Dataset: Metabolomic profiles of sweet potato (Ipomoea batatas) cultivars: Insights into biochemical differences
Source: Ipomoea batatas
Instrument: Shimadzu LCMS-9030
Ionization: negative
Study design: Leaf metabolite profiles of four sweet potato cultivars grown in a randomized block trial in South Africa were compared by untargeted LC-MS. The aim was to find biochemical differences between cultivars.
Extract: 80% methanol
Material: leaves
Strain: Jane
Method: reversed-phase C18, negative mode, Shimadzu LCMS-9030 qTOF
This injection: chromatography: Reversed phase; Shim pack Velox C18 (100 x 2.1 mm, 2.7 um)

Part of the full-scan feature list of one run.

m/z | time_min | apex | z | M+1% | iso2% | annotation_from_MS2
793.2970 | 6.39 | 3.6e4 | 1 | 52 | - |
575.2543 | 6.40 | 1.2e4 | - | - | - |
675.5140 | 6.40 | 5.7e3 | - | - | - |
528.2905 | 6.41 | 1.5e4 | 1 | 21 | - |
527.2870 | 6.42 | 5.0e4 | - | - | - | C27H43O10-
733.2381 | 6.42 | 7.0e3 | - | - | - |
819.1843 | 6.43 | 5.4e3 | 1 | 64 | - |
697.3665 | 6.44 | 6.7e3 | - | - | - |
347.1718 | 6.45 | 8.7e3 | 1 | 33 | 13 |
311.2017 | 6.45 | 1.1e4 | 1 | 25 | - | C21H27O2-
559.8437 | 6.47 | 5.6e3 | - | - | - |
560.4494 | 6.47 | 5.4e3 | - | - | - |
265.1482 | 6.48 | 9.8e3 | 1 | 17 | 8 |
559.7425 | 6.48 | 9.1e3 | - | - | - |
610.3089 | 6.48 | 6.6e3 | - | - | - |
559.9287 | 6.48 | 6.6e3 | - | - | - |
560.2781 | 6.48 | 6.6e3 | 3 | 71 | - |
560.9217 | 6.48 | 5.4e3 | 3 | 53 | - |
559.6544 | 6.49 | 7.9e3 | 3 | 90 | - |
560.4746 | 6.49 | 7.5e3 | 2 | 68 | - |
559.9520 | 6.49 | 6.8e3 | - | - | - |
559.8741 | 6.49 | 6.3e3 | - | - | - |
559.6938 | 6.49 | 5.7e3 | 1 | 50 | - |
560.1648 | 6.49 | 5.5e3 | 3 | 99 | - |
560.7535 | 6.49 | 4.7e3 | 2 | 61 | - |
560.6420 | 6.49 | 4.6e3 | 3 | 113 | - |
559.3138 | 6.49 | 7.0e5 | 1 | 57 | 13 |
549.2846 | 6.49 | 1.8e5 | 1 | 30 | 38 |
513.3079 | 6.49 | 4.6e4 | 1 | 32 | 7 |
277.2174 | 6.49 | 1.7e4 | 1 | 20 | - |
559.5255 | 6.49 | 7.8e3 | - | - | - |
560.1945 | 6.49 | 6.7e3 | 3 | 71 | - |
559.7819 | 6.49 | 4.5e3 | - | - | - |
560.0582 | 6.50 | 6.1e3 | - | - | - |
560.2488 | 6.50 | 5.9e3 | 3 | 84 | - |
560.2241 | 6.50 | 5.0e3 | 1 | 40 | 25 |
559.8109 | 6.50 | 7.6e3 | 3 | 74 | - |
559.6196 | 6.50 | 7.5e3 | - | - | - |
559.7327 | 6.50 | 7.4e3 | - | - | - |
559.8998 | 6.50 | 6.4e3 | - | - | - |
560.0048 | 6.50 | 6.4e3 | - | - | - |
561.0055 | 6.50 | 5.2e3 | - | - | - |
560.8710 | 6.50 | 4.5e3 | 1 | 47 | - |
552.2859 | 6.50 | 2.0e4 | 1 | 22 | - |
609.3056 | 6.50 | 2.0e4 | - | - | - |
611.2850 | 6.50 | 1.3e4 | 1 | 35 | - |
576.3036 | 6.50 | 8.8e3 | 1 | 34 | 10 |
560.1117 | 6.50 | 6.2e3 | - | - | - |
561.0357 | 6.50 | 5.5e3 | 1 | 43 | - |
561.4524 | 6.50 | 5.3e3 | - | - | - |
615.2364 | 6.50 | 4.7e3 | 1 | 26 | 18 |
502.2949 | 6.51 | 1.5e4 | 1 | 28 | 7 | C25H45NO7P-
560.8101 | 6.51 | 4.8e3 | 1 | 44 | - |
560.5573 | 6.52 | 4.8e3 | 3 | 120 | - |
687.2326 | 6.53 | 9.7e3 | 1 | 57 | 35 |
560.0320 | 6.53 | 6.8e3 | - | - | - |
474.2634 | 6.54 | 4.8e4 | 1 | 26 | 6 | LPE 18:3, C23H42NO7P [M-H]-
519.2567 | 6.55 | 1.0e4 | - | - | - |
713.3519 | 6.55 | 2.3e4 | - | - | - |
715.3524 | 6.55 | 8.5e3 | 1 | 37 | 12 |
723.3821 | 6.56 | 1.4e5 | 1 | 37 | - |
562.3172 | 6.56 | 6.1e4 | 1 | 29 | - |
518.2534 | 6.56 | 3.4e4 | - | - | - | C24H41NO9P-
775.3533 | 6.56 | 4.5e3 | - | - | - |
714.3556 | 6.56 | 8.0e3 | - | - | - |
677.3766 | 6.57 | 2.0e4 | 1 | 36 | 11 |
791.3699 | 6.57 | 6.8e3 | - | - | - |
795.3126 | 6.57 | 6.7e3 | 1 | 49 | 23 |
725.3881 | 6.57 | 1.5e4 | 1 | 24 | 6 |
809.3281 | 6.57 | 1.0e4 | 1 | 50 | 18 |
823.4353 | 6.57 | 4.7e3 | 1 | 48 | 16 |
634.2465 | 6.57 | 4.5e3 | - | - | - |
560.0310 | 6.60 | 5.4e3 | - | - | - |
559.6571 | 6.60 | 5.3e3 | - | - | - |
577.4166 | 6.60 | 6.6e3 | - | - | - |
115.9203 | 6.60 | 5.8e3 | - | - | - |
549.4257 | 6.60 | 5.1e3 | - | - | - |
116.9280 | 6.61 | 8.0e3 | - | - | - |
130.9438 | 6.61 | 5.0e3 | - | - | - |
631.2434 | 6.61 | 4.6e3 | 1 | 41 | 19 |
645.2576 | 6.62 | 2.6e4 | 1 | 38 | 15 |
503.2425 | 6.63 | 5.9e3 | 1 | 25 | - |
613.2334 | 6.64 | 2.6e4 | 1 | 45 | - |
577.8661 | 6.65 | 1.0e4 | - | - | - |
578.9874 | 6.66 | 1.1e4 | - | - | - |
297.1532 | 6.66 | 5.1e3 | - | - | - |
579.2198 | 6.66 | 4.4e3 | 1 | 22 | - |
693.1995 | 6.68 | 1.5e4 | 1 | 45 | - |
577.9478 | 6.68 | 1.4e4 | - | - | - |
579.1263 | 6.68 | 8.4e3 | - | - | - |
579.8345 | 6.68 | 5.2e3 | 1 | 31 | - |
579.9414 | 6.68 | 4.5e3 | - | - | - |
578.5336 | 6.69 | 8.0e3 | - | - | - |
579.3931 | 6.69 | 7.9e3 | 1 | 45 | - |
678.1980 | 6.69 | 1.5e4 | - | - | - |
577.9734 | 6.69 | 1.3e4 | - | - | - |
579.8765 | 6.69 | 8.1e3 | - | - | - |
578.5057 | 6.69 | 7.6e3 | - | - | - |
579.4762 | 6.69 | 4.7e3 | - | - | - |
580.0975 | 6.69 | 4.5e3 | - | - | - |
578.9599 | 6.70 | 1.0e4 | - | - | - |
579.4434 | 6.70 | 6.0e3 | - | - | - |
577.5788 | 6.70 | 1.1e4 | 3 | 136 | - |
579.0222 | 6.70 | 8.6e3 | - | - | - |
578.7012 | 6.70 | 7.1e3 | - | - | - |
578.7600 | 6.70 | 5.7e3 | - | - | - |
577.2705 | 6.70 | 7.9e5 | - | - | - |
677.1952 | 6.70 | 3.3e4 | - | - | - |
577.7450 | 6.70 | 1.3e4 | 3 | 98 | - |
579.0549 | 6.70 | 7.6e3 | - | - | - |
679.1968 | 6.70 | 7.4e3 | - | - | - |
577.7157 | 6.70 | 7.4e3 | 3 | 169 | - |
578.8323 | 6.70 | 5.1e3 | - | - | - |
578.8506 | 6.70 | 5.1e3 | - | - | - |
577.4854 | 6.71 | 1.2e4 | - | - | - |
577.6909 | 6.71 | 1.1e4 | 3 | 120 | - |
578.5642 | 6.71 | 6.9e3 | 3 | 131 | - |
578.6510 | 6.71 | 6.1e3 | 3 | 157 | - |
579.5090 | 6.71 | 4.5e3 | - | - | - |
578.2735 | 6.71 | 5.3e5 | 1 | 43 | 9 |
577.9992 | 6.71 | 1.2e4 | 3 | 62 | - |
577.6571 | 6.71 | 9.8e3 | - | - | - |
578.6195 | 6.71 | 6.8e3 | - | - | - |
579.9729 | 6.71 | 4.4e3 | - | - | - |
577.6186 | 6.72 | 1.1e4 | - | - | - |
577.7758 | 6.72 | 1.2e4 | - | - | - |
578.8225 | 6.72 | 9.8e3 | 3 | 92 | - |
578.8711 | 6.72 | 8.5e3 | 3 | 67 | - |
579.0902 | 6.72 | 7.4e3 | 3 | 92 | - |
578.7318 | 6.72 | 6.4e3 | 1 | 34 | - |
578.5887 | 6.72 | 6.2e3 | 1 | 33 | - |
578.9322 | 6.72 | 8.0e3 | - | - | - |
594.2777 | 6.73 | 4.7e4 | 1 | 25 | - |
577.8938 | 6.73 | 1.2e4 | - | - | - |
577.5434 | 6.73 | 8.5e3 | - | - | - |
578.4778 | 6.73 | 6.8e3 | - | - | - |
577.8059 | 6.73 | 1.3e4 | - | - | - |
579.9115 | 6.73 | 5.8e3 | - | - | - |
593.2743 | 6.74 | 1.5e5 | - | - | - | LPI 18:3, C27H47O12P [M-H]-
579.1926 | 6.74 | 4.9e3 | - | - | - |
629.2281 | 6.75 | 5.6e3 | 1 | 46 | - |
529.3031 | 6.76 | 1.8e4 | 1 | 35 | 7 | C27H45O10-
579.8730 | 6.80 | 5.4e3 | - | - | - |
593.4075 | 6.80 | 4.7e3 | - | - | - |
577.1471 | 6.82 | 7.0e4 | - | - | - |
561.3289 | 6.82 | 5.1e4 | - | - | - |
553.2701 | 6.82 | 1.9e4 | 1 | 30 | - | C25H45O11S-
577.1381 | 6.85 | 5.1e4 | - | - | - |
574.1890 | 6.85 | 1.0e4 | 1 | 45 | - |
503.2424 | 6.86 | 4.6e3 | - | - | - |
653.3767 | 6.86 | 6.3e3 | - | - | - |
699.3824 | 6.88 | 4.3e4 | 1 | 38 | 12 |
474.2635 | 6.88 | 3.8e4 | 1 | 27 | - |
576.2022 | 6.88 | 5.8e3 | - | - | - |
476.2788 | 6.88 | 4.0e4 | 1 | 27 | 5 | LPE 18:2, C23H44NO7P [M-H]-
577.1541 | 6.88 | 5.0e4 | - | - | - |
785.3291 | 6.89 | 4.6e3 | - | - | - |
577.2028 | 6.91 | 9.9e3 | - | - | - |
577.1471 | 6.91 | 4.2e4 | - | - | - |
506.3071 | 6.91 | 5.9e3 | 1 | 25 | - |
505.3042 | 6.93 | 1.9e4 | - | - | - |
593.2744 | 6.94 | 1.5e5 | 1 | 30 | 7 |
505.2581 | 6.94 | 2.0e4 | 1 | 30 | 7 |
551.3000 | 6.95 | 7.4e3 | 1 | 35 | 18 |
520.2691 | 6.96 | 4.6e4 | 1 | 27 | - | C24H43NO9P-
577.1550 | 6.99 | 6.9e3 | - | - | - |
431.2211 | 6.99 | 5.9e4 | 1 | 26 | 6 |
443.2212 | 6.99 | 3.3e4 | 1 | 24 | - | C22H36O7P-
504.3106 | 7.00 | 1.4e4 | - | - | - |
661.2618 | 7.00 | 4.8e3 | - | - | - | C28H47NaO14P-
725.3983 | 7.03 | 7.9e3 | 1 | 41 | - |
554.3029 | 7.07 | 5.7e3 | - | - | - |
636.2625 | 7.07 | 7.2e3 | - | - | - |
419.2211 | 7.07 | 4.6e3 | 1 | 24 | - |
564.3319 | 7.08 | 8.7e4 | 1 | 32 | 7 | LPC 18:2, C26H50NO7P [M+HCOO]-
632.3195 | 7.08 | 5.3e3 | - | - | - |
537.3293 | 7.12 | 1.3e4 | 1 | 33 | 7 |
579.4315 | 7.13 | 6.6e3 | - | - | - |
579.2857 | 7.16 | 2.2e5 | 1 | 31 | 12 |
595.2902 | 7.16 | 3.3e5 | 1 | 31 | - | LPI 18:2, C27H49O12P [M-H]-
695.2156 | 7.17 | 5.0e3 | - | - | - |
596.4472 | 7.17 | 5.4e3 | 1 | 43 | - |
311.1689 | 7.19 | 1.7e4 | - | - | - | C17H27O3S-
598.2991 | 7.19 | 4.6e3 | - | - | - |
595.4588 | 7.20 | 8.7e3 | 1 | 57 | - |
597.2962 | 7.20 | 2.4e4 | - | - | - |
663.2780 | 7.21 | 1.4e4 | - | - | - |
579.4532 | 7.23 | 4.7e3 | - | - | - |
647.2732 | 7.23 | 1.0e4 | 1 | 33 | 15 |
582.2895 | 7.23 | 5.8e3 | - | - | - |
664.2807 | 7.24 | 4.6e3 | - | - | - |
596.4478 | 7.24 | 6.5e3 | - | - | - |
579.1642 | 7.25 | 9.6e3 | - | - | - |
421.2276 | 7.28 | 4.8e3 | - | - | - |
595.4385 | 7.28 | 6.5e3 | - | - | - |
638.3657 | 7.28 | 6.0e3 | 1 | 59 | 17 |
396.1172 | 7.29 | 7.6e3 | 1 | 31 | 36 |
377.1430 | 7.29 | 1.6e4 | 1 | 33 | 12 |
476.2791 | 7.29 | 1.1e5 | 1 | 27 | 5 | C23H43NO7P-
507.2737 | 7.30 | 2.1e4 | 1 | 30 | 8 |
